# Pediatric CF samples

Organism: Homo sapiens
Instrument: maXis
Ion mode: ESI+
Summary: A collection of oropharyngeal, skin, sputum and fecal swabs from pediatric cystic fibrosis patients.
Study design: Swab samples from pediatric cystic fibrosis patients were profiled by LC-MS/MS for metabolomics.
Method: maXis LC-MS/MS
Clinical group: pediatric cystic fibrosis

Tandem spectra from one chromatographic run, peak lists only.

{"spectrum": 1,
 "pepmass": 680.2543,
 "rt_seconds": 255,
 "mz": [367.1400, 366.1370, 365.1341, 338.1062, 337.1021],
 "RelativeIntensity": [45, 245, 999, 67, 508]}

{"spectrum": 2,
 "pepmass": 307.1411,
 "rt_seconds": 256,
 "mz": [259.1125, 259.0767, 237.0424, 227.0807, 215.0223, 211.0508, 210.0708, 209.0668, 205.0741, 202.0307, 198.1351, 191.0568, 180.0670, 173.0446, 167.0210, 165.0034, 161.0911, 156.0396, 155.0356, 147.0772, 143.0804, 137.0124, 133.1034, 127.0948, 125.0888, 124.0349, 121.0956, 115.9745, 115.0303, 104.8633, 97.9658],
 "RelativeIntensity": [34, 31, 32, 56, 67, 33, 92, 999, 50, 36, 36, 460, 41, 149, 36, 30, 53, 56, 92, 43, 37, 35, 34, 41, 38, 32, 37, 34, 38, 35, 31]}

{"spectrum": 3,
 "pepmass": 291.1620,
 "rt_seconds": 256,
 "mz": [285.0556, 273.1665, 264.9223, 257.1241, 255.1443, 245.1220, 244.0618, 243.1329, 233.0295, 232.0969, 231.1001, 231.0489, 227.0713, 209.0632, 206.0425, 201.0499, 200.0092, 199.0243, 195.0910, 193.1928, 193.0885, 191.0536, 184.0053, 176.0792, 175.1133, 175.0764, 174.0361, 173.0440, 160.9924, 149.0564, 145.0430, 133.0930, 126.0255, 108.0765, 99.0752, 95.0827],
 "RelativeIntensity": [55, 143, 88, 80, 167, 91, 58, 78, 108, 152, 157, 57, 82, 53, 55, 60, 52, 73, 287, 78, 999, 212, 62, 62, 62, 277, 76, 55, 75, 70, 82, 91, 68, 63, 78, 110]}

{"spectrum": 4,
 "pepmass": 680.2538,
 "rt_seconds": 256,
 "mz": [366.1351, 365.1339, 338.1057, 337.1022],
 "RelativeIntensity": [188, 999, 91, 477]}

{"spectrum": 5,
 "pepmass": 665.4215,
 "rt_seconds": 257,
 "mz": [641.1722, 616.3490, 550.2657, 538.6169, 524.3273, 522.6722, 496.0868, 483.2697, 422.2203, 415.9179, 407.2473, 366.1303, 366.1082, 365.1800, 365.1360, 353.1717, 353.0721, 351.2124, 350.2001, 349.1949, 345.1900, 339.2246, 338.2040, 337.1016, 323.1907, 323.1400, 321.1644, 318.1723, 295.1344, 287.0842, 277.0704, 247.1312, 236.1107, 123.0736, 89.0553, 81.0322],
 "RelativeIntensity": [92, 86, 95, 98, 85, 90, 80, 99, 83, 81, 121, 100, 89, 83, 97, 124, 95, 261, 164, 431, 87, 80, 96, 999, 108, 86, 110, 82, 85, 85, 88, 89, 133, 89, 132, 81]}

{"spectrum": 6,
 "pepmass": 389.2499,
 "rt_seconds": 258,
 "mz": [389.2501, 387.2365, 348.2557, 347.0159, 335.2425, 274.9464, 271.0031, 267.1162, 263.1112, 251.1075, 247.0828, 237.1050, 233.1146, 233.0746, 223.1361, 218.0784, 217.0674, 215.0184, 213.0724, 212.9334, 210.0687, 209.0789, 209.0268, 204.9787, 203.0524, 197.0073, 193.0917, 189.0804, 184.0677, 174.0974, 153.0872, 149.0555, 149.0227, 145.0470, 145.0120, 129.0614],
 "RelativeIntensity": [999, 85, 44, 46, 42, 42, 43, 42, 49, 45, 41, 50, 62, 43, 59, 57, 42, 46, 64, 43, 65, 54, 71, 46, 68, 87, 61, 68, 52, 47, 45, 60, 118, 59, 62, 42]}

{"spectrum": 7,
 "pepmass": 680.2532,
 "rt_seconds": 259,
 "mz": [366.1386, 365.1340, 338.1054, 337.1040],
 "RelativeIntensity": [191, 999, 108, 438]}

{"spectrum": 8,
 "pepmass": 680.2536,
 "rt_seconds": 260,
 "mz": [367.1403, 366.1369, 365.1337, 338.1051, 337.1027],
 "RelativeIntensity": [44, 269, 999, 153, 643]}

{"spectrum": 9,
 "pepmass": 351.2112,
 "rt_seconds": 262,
 "mz": [351.2129, 349.1826, 347.1387, 341.0634, 331.2262, 305.2162, 305.0491, 291.0219, 285.0680, 269.0398, 265.0948, 253.0648, 251.0668, 248.0879, 234.0345, 225.0389, 221.0238, 215.0222, 207.0996, 205.0494, 204.0775, 202.9992, 188.0241, 185.0917, 178.9983, 178.0367, 169.1043, 167.0589, 166.0765, 145.0508, 134.0925, 125.0909, 107.0454, 106.0282, 105.0263, 97.0236],
 "RelativeIntensity": [999, 121, 57, 59, 65, 61, 90, 81, 123, 56, 71, 76, 62, 62, 81, 95, 69, 259, 128, 67, 60, 62, 59, 90, 54, 73, 99, 68, 67, 66, 86, 87, 87, 71, 57, 83]}

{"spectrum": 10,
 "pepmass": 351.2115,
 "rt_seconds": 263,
 "mz": [351.2111, 349.1865, 333.1976, 331.2083, 330.2095, 314.1248, 278.1850, 253.1074, 249.1383, 233.1047, 233.0744, 231.0467, 226.0807, 220.0937, 220.0094, 215.0232, 213.0901, 211.0535, 207.0918, 205.8000, 201.0347, 182.1042, 181.0416, 177.0566, 169.0276, 167.0396, 164.9802, 149.0917, 149.0522, 145.0737, 121.0642, 114.0267, 107.0789, 105.0288, 101.0549, 91.0483],
 "RelativeIntensity": [999, 54, 61, 104, 49, 52, 61, 47, 79, 70, 86, 58, 49, 49, 52, 86, 66, 62, 65, 73, 63, 48, 79, 101, 49, 48, 52, 54, 54, 54, 85, 47, 73, 91, 76, 54]}

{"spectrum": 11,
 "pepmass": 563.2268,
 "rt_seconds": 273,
 "mz": [525.1674, 522.1658, 492.4249, 485.0815, 467.0944, 463.1901, 461.2575, 447.1362, 444.0936, 405.1668, 393.2259, 365.1330, 361.2725, 357.1517, 355.2178, 343.1407, 339.1077, 337.1035, 335.1448, 321.1746, 320.9590, 295.1834, 277.1032, 270.0385, 261.1120, 251.1580, 251.1179, 249.1448, 249.1098, 248.0964, 234.0833, 217.0719, 205.0818, 202.1254, 138.0252, 133.0870],
 "RelativeIntensity": [60, 59, 66, 66, 60, 72, 75, 64, 69, 89, 69, 152, 69, 84, 64, 86, 71, 999, 60, 84, 69, 81, 78, 69, 76, 211, 75, 153, 99, 63, 68, 60, 97, 61, 64, 104]}

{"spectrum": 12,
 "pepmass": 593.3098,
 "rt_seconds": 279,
 "mz": [385.2416, 370.9611, 367.1387, 366.1367, 365.1331, 337.1001, 297.1394, 279.1589, 278.1815, 277.2096, 277.1719, 277.1363, 267.1276, 197.0659],
 "RelativeIntensity": [34, 32, 40, 368, 999, 173, 33, 54, 56, 31, 157, 48, 38, 30]}

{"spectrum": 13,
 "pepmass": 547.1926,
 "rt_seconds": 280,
 "mz": [338.1052, 337.1016, 321.1279, 233.0741],
 "RelativeIntensity": [142, 999, 30, 114]}

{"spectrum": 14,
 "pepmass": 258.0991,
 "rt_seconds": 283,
 "mz": [233.0308, 215.0201, 194.0906, 178.9948, 164.0755, 163.0716, 107.0362, 106.0320, 105.0292],
 "RelativeIntensity": [49, 160, 30, 65, 43, 298, 47, 182, 999]}

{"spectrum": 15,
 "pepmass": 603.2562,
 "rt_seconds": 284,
 "mz": [366.1368, 365.1343, 291.1478, 289.1415, 261.1078],
 "RelativeIntensity": [135, 999, 31, 51, 164]}

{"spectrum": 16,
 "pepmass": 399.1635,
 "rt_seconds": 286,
 "mz": [364.1112, 357.2990, 353.0964, 343.0720, 318.1562, 295.0558, 282.0832, 279.0656, 270.2014, 255.0582, 253.0720, 249.0386, 241.1238, 241.0709, 232.9480, 221.0549, 217.1223, 215.0857, 215.0217, 212.1674, 202.0936, 202.0113, 197.0070, 183.1067, 177.0341, 170.9554, 169.0363, 162.0807, 160.9869, 159.1136, 150.0566, 149.0556, 145.0427, 106.0333, 105.0298, 99.0417],
 "RelativeIntensity": [93, 76, 90, 76, 80, 87, 72, 82, 85, 110, 83, 75, 103, 84, 130, 75, 83, 122, 124, 103, 83, 72, 164, 109, 78, 70, 89, 83, 129, 77, 176, 999, 76, 182, 249, 72]}

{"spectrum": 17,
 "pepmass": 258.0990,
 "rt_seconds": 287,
 "mz": [216.0220, 215.0194, 197.0080, 178.9994, 164.0767, 163.0722, 160.9884, 106.0323, 105.0291],
 "RelativeIntensity": [44, 285, 85, 66, 96, 382, 65, 128, 999]}

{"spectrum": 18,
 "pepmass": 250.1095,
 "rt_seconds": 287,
 "mz": [243.0798, 241.0702, 240.0764, 239.0736, 238.9943, 235.0404, 223.0588, 222.0644, 221.0615, 215.0188, 206.1254, 203.0516, 201.0411, 200.0455, 199.0420, 197.0692, 197.0110, 191.1450, 191.0563, 182.0402, 181.0339, 177.0765, 175.0789, 165.0196, 164.0315, 163.0691, 161.0899, 146.0484, 145.0114, 136.0512, 135.0470, 135.0280, 133.0310, 117.0149, 105.0290, 100.0324],
 "RelativeIntensity": [47, 50, 348, 578, 62, 47, 120, 72, 533, 59, 45, 131, 75, 252, 999, 44, 43, 44, 50, 42, 130, 47, 52, 75, 65, 112, 47, 50, 89, 70, 135, 55, 85, 47, 938, 58]}

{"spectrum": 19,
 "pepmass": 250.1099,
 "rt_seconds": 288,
 "mz": [242.0664, 241.0750, 240.0774, 239.0736, 223.0555, 222.0682, 221.0621, 215.1081, 215.0230, 204.0590, 203.0515, 202.0467, 201.0780, 201.0398, 200.0440, 199.0425, 193.0896, 191.0171, 181.0355, 175.0206, 173.0589, 164.0724, 164.0236, 163.1037, 163.0697, 163.0267, 160.9839, 152.0442, 152.0238, 143.0282, 136.0518, 135.0466, 133.0318, 123.0384, 119.0418, 105.0289],
 "RelativeIntensity": [35, 85, 281, 465, 76, 50, 230, 40, 35, 47, 98, 43, 36, 165, 90, 999, 37, 50, 104, 46, 43, 50, 35, 36, 51, 60, 35, 40, 48, 40, 45, 257, 144, 35, 36, 707]}

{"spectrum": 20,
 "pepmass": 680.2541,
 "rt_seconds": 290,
 "mz": [367.1471, 366.1367, 365.1342, 338.1097, 337.1025],
 "RelativeIntensity": [40, 230, 999, 86, 459]}

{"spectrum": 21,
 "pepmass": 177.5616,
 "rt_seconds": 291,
 "mz": [173.0477, 169.0323, 167.0218, 160.9869, 151.0211, 149.0059, 148.9553, 147.9930, 146.9671, 138.0699, 134.0931, 133.0104, 112.9884, 106.0342, 105.0296, 101.9478, 99.9731, 99.0056, 96.9906, 91.0528, 84.9556],
 "RelativeIntensity": [63, 50, 50, 63, 215, 149, 77, 78, 56, 54, 55, 59, 127, 87, 999, 114, 50, 61, 54, 172, 63]}

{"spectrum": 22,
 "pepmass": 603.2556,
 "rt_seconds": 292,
 "mz": [367.1378, 366.1363, 365.1345, 313.0917, 262.1100, 261.1073],
 "RelativeIntensity": [43, 205, 999, 32, 50, 352]}

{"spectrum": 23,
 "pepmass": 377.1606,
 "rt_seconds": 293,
 "mz": [319.0510, 314.0956, 313.0936, 296.0887, 295.0829, 278.0743, 277.0718, 260.0961, 259.1021, 258.0982, 255.0540, 233.0306, 216.0233, 215.0199, 209.0651, 206.0862, 197.0803, 197.0084, 191.0572, 178.9981, 173.0451, 163.0699, 160.9877, 149.0597, 145.0644, 136.0584, 105.0294],
 "RelativeIntensity": [48, 63, 337, 48, 640, 47, 183, 35, 59, 999, 32, 72, 42, 464, 119, 65, 300, 179, 78, 153, 43, 54, 63, 36, 36, 35, 175]}

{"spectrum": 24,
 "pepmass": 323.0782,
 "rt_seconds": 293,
 "mz": [307.1209, 281.1183, 281.0946, 258.0711, 237.0915, 221.0892, 216.0280, 215.0200, 211.1000, 202.1115, 198.9910, 198.0304, 197.0106, 193.0390, 191.0781, 191.0570, 191.0282, 190.0515, 179.9952, 179.0047, 178.0772, 177.0528, 176.0796, 165.0617, 163.0546, 160.9863, 160.0464, 159.1157, 134.0612, 131.0485, 119.9828, 119.0822, 105.0302],
 "RelativeIntensity": [49, 54, 64, 60, 92, 71, 79, 999, 93, 91, 82, 61, 581, 92, 145, 60, 60, 64, 80, 115, 101, 81, 82, 53, 60, 138, 68, 64, 115, 120, 69, 76, 71]}

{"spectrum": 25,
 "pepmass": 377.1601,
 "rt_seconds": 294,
 "mz": [319.0436, 313.0926, 296.0879, 295.0827, 289.1286, 278.0748, 277.0718, 261.1091, 259.0985, 258.0978, 255.0525, 249.0974, 237.0393, 233.0287, 215.0193, 209.0646, 206.0847, 197.0798, 197.0101, 191.0562, 178.9985, 163.0702, 160.9876, 154.0735, 145.0654, 105.0287],
 "RelativeIntensity": [32, 325, 72, 467, 33, 31, 176, 35, 67, 999, 52, 41, 31, 48, 472, 87, 80, 277, 128, 68, 131, 42, 102, 38, 36, 172]}

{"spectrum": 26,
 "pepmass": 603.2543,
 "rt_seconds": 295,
 "mz": [366.1365, 365.1339, 262.1082, 261.1065],
 "RelativeIntensity": [213, 999, 33, 290]}

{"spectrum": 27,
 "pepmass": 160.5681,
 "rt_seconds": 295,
 "mz": [120.9756, 117.0665, 116.0559, 115.0610, 115.0207, 107.0353, 106.0306, 105.0527, 105.0295, 105.0007, 77.0339],
 "RelativeIntensity": [53, 103, 55, 89, 46, 73, 53, 54, 999, 64, 104]}

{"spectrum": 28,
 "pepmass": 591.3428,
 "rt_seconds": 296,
 "mz": [379.2065, 372.2251, 371.2220, 365.1274, 355.2455, 355.2131, 354.2309, 353.2248, 337.1027, 335.2063, 271.1373, 262.1133, 261.1072, 253.1391, 231.1063, 225.1297, 221.1126, 215.0264, 163.0704, 159.1167, 149.0923, 149.0586],
 "RelativeIntensity": [44, 102, 147, 45, 35, 45, 307, 999, 72, 111, 116, 133, 863, 32, 90, 30, 30, 37, 54, 33, 32, 36]}

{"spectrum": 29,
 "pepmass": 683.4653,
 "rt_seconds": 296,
 "mz": [445.2289, 387.2035, 373.2264, 372.2300, 371.2243, 366.1357, 365.1331, 354.2334, 353.2266, 338.1079, 337.0997],
 "RelativeIntensity": [31, 85, 31, 50, 133, 97, 126, 242, 999, 40, 51]}

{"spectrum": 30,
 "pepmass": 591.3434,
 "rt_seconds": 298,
 "mz": [533.3066, 402.6679, 371.2264, 369.1942, 366.1417, 365.1347, 355.2318, 354.2354, 354.2015, 353.2902, 353.2289, 351.1592, 350.2147, 337.1072, 337.0814, 335.2121, 319.1858, 317.1892, 308.2015, 279.1521, 277.1514, 277.0975, 276.1891, 271.1399, 262.1134, 261.1079, 259.1322, 259.0914, 249.1555, 235.0732, 231.1757, 231.1039, 209.1514, 149.0557, 97.0620, 89.0536],
 "RelativeIntensity": [77, 64, 195, 118, 68, 140, 72, 215, 65, 58, 999, 96, 55, 116, 62, 71, 60, 63, 52, 63, 114, 82, 55, 55, 147, 927, 68, 116, 61, 58, 54, 62, 55, 97, 72, 60]}

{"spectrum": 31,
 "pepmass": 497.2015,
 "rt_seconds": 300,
 "mz": [497.1946, 438.1888, 437.1787, 378.1600, 377.1545, 318.1406, 317.1327, 262.1082, 261.1063, 260.0957, 259.0950, 257.1158, 235.1278, 222.2432, 186.9840, 164.9191, 161.1291, 158.1079, 153.0088, 119.0806, 117.0648, 106.0737, 96.9733],
 "RelativeIntensity": [160, 32, 137, 37, 130, 35, 55, 70, 999, 56, 380, 43, 37, 38, 37, 33, 45, 40, 30, 40, 126, 31, 46]}

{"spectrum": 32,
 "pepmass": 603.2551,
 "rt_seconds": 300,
 "mz": [367.1392, 366.1391, 365.1331, 363.1561, 337.1072, 293.1687, 262.1203, 261.1087, 259.0943],
 "RelativeIntensity": [34, 209, 999, 32, 76, 32, 42, 211, 47]}

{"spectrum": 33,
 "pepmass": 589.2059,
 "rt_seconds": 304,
 "mz": [543.3237, 518.3304, 474.1179, 437.2422, 432.0725, 428.1054, 419.1817, 388.0351, 380.1490, 379.1452, 365.1377, 364.0757, 359.0295, 351.2000, 351.1708, 350.8781, 349.2365, 348.1379, 338.1054, 337.1018, 329.0759, 317.1996, 279.1487, 277.1457, 276.1012, 275.0867, 273.1418, 271.1870, 261.1017, 233.0777, 205.1435, 167.1039, 163.0725, 149.0546, 147.1100, 143.0821],
 "RelativeIntensity": [38, 40, 34, 41, 49, 52, 49, 34, 35, 65, 126, 45, 35, 36, 35, 53, 39, 52, 256, 999, 40, 38, 39, 54, 61, 361, 34, 68, 78, 46, 36, 48, 45, 36, 38, 34]}

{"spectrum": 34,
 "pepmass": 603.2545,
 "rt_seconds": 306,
 "mz": [366.1376, 365.1934, 365.1337, 337.0958, 261.1056, 260.0941, 259.0940, 149.0593],
 "RelativeIntensity": [274, 31, 999, 73, 133, 44, 257, 34]}

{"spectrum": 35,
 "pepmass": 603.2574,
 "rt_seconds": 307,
 "mz": [366.1386, 365.1348, 352.1181, 341.1170, 338.1078, 337.1023, 262.1065, 261.1087, 259.0939, 163.1090],
 "RelativeIntensity": [329, 999, 33, 37, 41, 70, 47, 203, 75, 34]}

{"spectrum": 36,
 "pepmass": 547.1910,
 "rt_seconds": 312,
 "mz": [338.1057, 337.1033, 285.0957, 261.1113, 233.0734],
 "RelativeIntensity": [273, 999, 67, 43, 178]}

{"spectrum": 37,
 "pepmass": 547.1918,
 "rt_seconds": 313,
 "mz": [338.1071, 337.1033, 233.0716],
 "RelativeIntensity": [289, 999, 141]}

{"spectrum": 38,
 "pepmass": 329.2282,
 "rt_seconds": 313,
 "mz": [313.2252, 294.1818, 293.2083, 282.2035, 275.2018, 247.2123, 247.0889, 243.2217, 241.1583, 225.0629, 214.9144, 213.1653, 206.0939, 193.0600, 189.0490, 183.9998, 157.1167, 157.0937, 153.0693, 150.0622, 149.0551, 145.0122, 139.0673, 138.9606, 135.0784, 133.0992, 131.0814, 123.0778, 118.1198, 109.0946, 107.0417, 105.0992, 105.0285, 95.0807, 82.0945, 81.0646],
 "RelativeIntensity": [41, 32, 110, 49, 72, 34, 35, 39, 39, 35, 43, 35, 38, 33, 34, 35, 48, 43, 50, 33, 999, 44, 39, 36, 87, 58, 49, 69, 43, 33, 44, 51, 920, 34, 45, 39]}

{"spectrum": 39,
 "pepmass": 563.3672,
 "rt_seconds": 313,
 "mz": [561.3613, 561.3090, 507.3290, 505.2021, 502.2916, 425.1179, 421.1447, 416.0950, 401.2122, 385.1873, 365.1306, 352.2296, 351.1767, 342.8930, 339.2277, 339.1446, 338.1082, 337.1000, 325.1547, 315.1494, 312.1799, 285.0653, 275.1164, 266.0709, 247.0767, 233.0810, 232.1159, 231.1089, 189.0469, 187.1051, 183.0970, 177.0495, 164.9195, 154.0850, 137.0535, 134.9985],
 "RelativeIntensity": [93, 115, 65, 81, 76, 74, 133, 67, 64, 88, 65, 77, 64, 74, 71, 79, 215, 999, 81, 71, 67, 97, 74, 64, 64, 62, 64, 95, 69, 76, 67, 71, 76, 75, 62, 136]}

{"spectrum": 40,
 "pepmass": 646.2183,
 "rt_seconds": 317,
 "mz": [584.2199, 465.1714, 453.0634, 437.5372, 424.1543, 394.2393, 391.0578, 375.2095, 365.1233, 338.1021, 337.1014, 335.1785, 334.0990, 333.1127, 332.1002, 331.1909, 326.0928, 321.2048, 315.1182, 303.1591, 285.1377, 269.1115, 268.1789, 233.0684, 222.0283, 191.1026, 178.0310, 177.0252, 151.1124, 149.0564, 149.0185, 147.1168, 141.0114, 140.0108, 138.0585, 108.0855],
 "RelativeIntensity": [34, 34, 42, 45, 38, 31, 31, 45, 38, 81, 708, 71, 71, 112, 999, 36, 40, 50, 100, 31, 36, 38, 34, 35, 34, 50, 38, 396, 40, 520, 35, 38, 44, 76, 51, 37]}
